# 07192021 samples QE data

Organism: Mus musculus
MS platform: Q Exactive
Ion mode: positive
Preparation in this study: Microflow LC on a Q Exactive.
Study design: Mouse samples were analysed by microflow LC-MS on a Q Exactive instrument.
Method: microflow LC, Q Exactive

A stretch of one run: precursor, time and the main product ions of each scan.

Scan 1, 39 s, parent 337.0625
[62.982] 2; [72.081] 1; [80.948] 1; [103.984] 1; [132.003] 11; [134.018] 1; [138.053] 6; [146.019] 4; [158.997] 1; [160.035] 3; [164.030] 2; [175.046] 5; [178.009] 4; [182.042] 1; [189.061] 1; [191.077] 1; [203.077] 11; [204.025] 22; [216.890] 1; [217.056] 5; [221.054] 1; [221.088] 4; [233.051] 5; [235.067] 1; [247.067] 6; [261.046] 2; [265.065] 1; [279.057] 14; [293.072] 1; [337.062] 100.

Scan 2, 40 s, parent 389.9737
[132.004] 28; [135.920] 4; [146.019] 20; [149.899] 7; [204.941] 16; [210.050] 7; [218.957] 5; [219.992] 4; [222.953] 6; [246.950] 7; [247.983] 4; [253.025] 14; [255.813] 4; [273.962] 27; [276.015] 6; [279.004] 27; [291.973] 61; [301.994] 41; [321.984] 5; [342.205] 4; [345.984] 100; [381.951] 4; [389.974] 42.

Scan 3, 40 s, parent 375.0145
[69.063] 3; [80.948] 20; [82.945] 11; [95.116] 3; [135.003] 12; [190.834] 3; [203.053] 9; [205.971] 4; [216.890] 7; [218.887] 6; [218.934] 12; [236.946] 6; [249.061] 6; [278.177] 3; [278.956] 3; [285.021] 4; [303.029] 3; [375.014] 100.

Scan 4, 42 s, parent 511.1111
[96.922] 6; [175.120] 7; [199.076] 5; [225.054] 12; [243.066] 19; [269.046] 10; [287.055] 39; [305.067] 11; [331.045] 100; [331.085] 5; [337.062] 9; [349.057] 5.

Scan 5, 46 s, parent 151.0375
[56.965] 4; [82.014] 7; [86.993] 8; [98.976] 4; [100.024] 41; [105.004] 20; [110.008] 9; [118.035] 8; [119.018] 12; [128.019] 100; [137.029] 7; [146.030] 10.

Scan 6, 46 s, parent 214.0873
[74.006] 7; [101.003] 34; [128.951] 11; [131.930] 6; [136.074] 100; [149.941] 7; [154.942] 4; [172.953] 14.

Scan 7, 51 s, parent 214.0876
[74.006] 6; [101.003] 32; [128.951] 17; [131.930] 8; [136.073] 100; [146.962] 7; [149.940] 15; [172.953] 8.

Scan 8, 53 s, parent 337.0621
[62.982] 2; [72.081] 1; [114.012] 1; [132.004] 10; [138.053] 5; [146.019] 3; [158.997] 2; [160.034] 2; [164.030] 2; [175.045] 6; [178.009] 3; [182.042] 1; [203.077] 9; [204.025] 21; [217.057] 4; [221.051] 2; [221.087] 4; [233.051] 5; [235.068] 1; [247.067] 7; [261.046] 2; [265.065] 2; [273.005] 2; [279.057] 12; [289.061] 1; [293.073] 2; [317.056] 5; [337.062] 100.

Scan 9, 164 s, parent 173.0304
[99.003] 9; [122.019] 50; [132.004] 31; [149.941] 5; [150.014] 100.

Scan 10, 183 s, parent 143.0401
[56.965] 10; [70.013] 20; [79.018] 100; [85.065] 5; [88.023] 62; [97.008] 4; [102.013] 4; [120.024] 27.

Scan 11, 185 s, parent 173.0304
[99.003] 9; [122.019] 51; [132.004] 33; [150.014] 100.

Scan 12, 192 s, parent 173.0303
[99.003] 9; [122.019] 52; [132.004] 34; [150.014] 100.

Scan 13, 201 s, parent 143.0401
[56.965] 12; [70.013] 21; [79.018] 100; [88.023] 58; [120.024] 16.

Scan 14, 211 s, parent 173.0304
[99.003] 8; [122.019] 52; [132.004] 30; [150.014] 100.

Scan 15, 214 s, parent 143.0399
[56.965] 9; [70.013] 20; [79.018] 100; [88.023] 56; [120.024] 17.

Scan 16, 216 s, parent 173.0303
[99.003] 8; [122.019] 48; [132.004] 32; [150.014] 100.

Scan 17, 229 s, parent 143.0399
[56.965] 11; [70.013] 23; [79.018] 100; [88.023] 54; [120.024] 11.

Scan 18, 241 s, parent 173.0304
[99.003] 9; [122.019] 53; [132.004] 33; [150.014] 100.

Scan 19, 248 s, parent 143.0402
[56.965] 10; [70.013] 20; [79.018] 100; [88.023] 53; [120.024] 10.

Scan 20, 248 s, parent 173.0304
[99.003] 9; [122.019] 54; [132.004] 33; [150.014] 100.

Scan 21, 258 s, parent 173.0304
[99.003] 8; [122.019] 52; [132.004] 32; [150.014] 100.

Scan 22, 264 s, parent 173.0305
[99.003] 8; [122.019] 53; [132.004] 33; [150.014] 100.

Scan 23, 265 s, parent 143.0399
[56.965] 12; [70.013] 24; [79.018] 100; [88.023] 52; [120.024] 9.

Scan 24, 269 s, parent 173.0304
[99.003] 9; [122.019] 54; [132.004] 34; [150.014] 100.

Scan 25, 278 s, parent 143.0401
[56.965] 10; [70.013] 23; [79.018] 100; [88.023] 51; [120.024] 8.

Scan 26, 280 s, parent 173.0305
[99.003] 10; [122.019] 55; [132.004] 34; [150.014] 100.

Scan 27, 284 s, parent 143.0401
[56.965] 10; [70.013] 22; [79.018] 100; [88.023] 49; [120.024] 9.

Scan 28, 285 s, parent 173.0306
[99.003] 9; [122.019] 53; [132.004] 33; [150.014] 100.

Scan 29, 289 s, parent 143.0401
[56.965] 11; [70.013] 24; [79.018] 100; [88.023] 50; [120.024] 8.

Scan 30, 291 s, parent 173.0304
[99.003] 9; [122.019] 52; [132.004] 31; [150.014] 100.

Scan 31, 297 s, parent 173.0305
[99.003] 10; [122.019] 52; [132.004] 35; [150.014] 100.

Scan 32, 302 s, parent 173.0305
[99.003] 10; [122.019] 54; [132.004] 34; [150.014] 100.

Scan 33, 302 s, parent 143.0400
[56.965] 10; [70.013] 24; [79.018] 100; [88.023] 48; [120.024] 6.

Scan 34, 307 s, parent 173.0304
[99.003] 9; [122.019] 55; [132.004] 33; [150.014] 100.

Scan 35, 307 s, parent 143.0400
[56.965] 8; [70.013] 23; [79.018] 100; [88.023] 47; [120.024] 6.

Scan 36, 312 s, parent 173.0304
[99.003] 9; [122.019] 52; [132.004] 32; [150.014] 100.

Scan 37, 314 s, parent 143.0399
[56.965] 10; [70.013] 23; [79.018] 100; [88.023] 48; [120.024] 7.

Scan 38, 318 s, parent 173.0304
[99.003] 9; [122.019] 53; [132.004] 36; [150.014] 100.

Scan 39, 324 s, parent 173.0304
[99.003] 9; [122.019] 51; [132.004] 32; [150.014] 100.

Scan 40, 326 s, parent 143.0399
[56.965] 9; [70.013] 23; [79.018] 100; [88.023] 50; [120.024] 7.
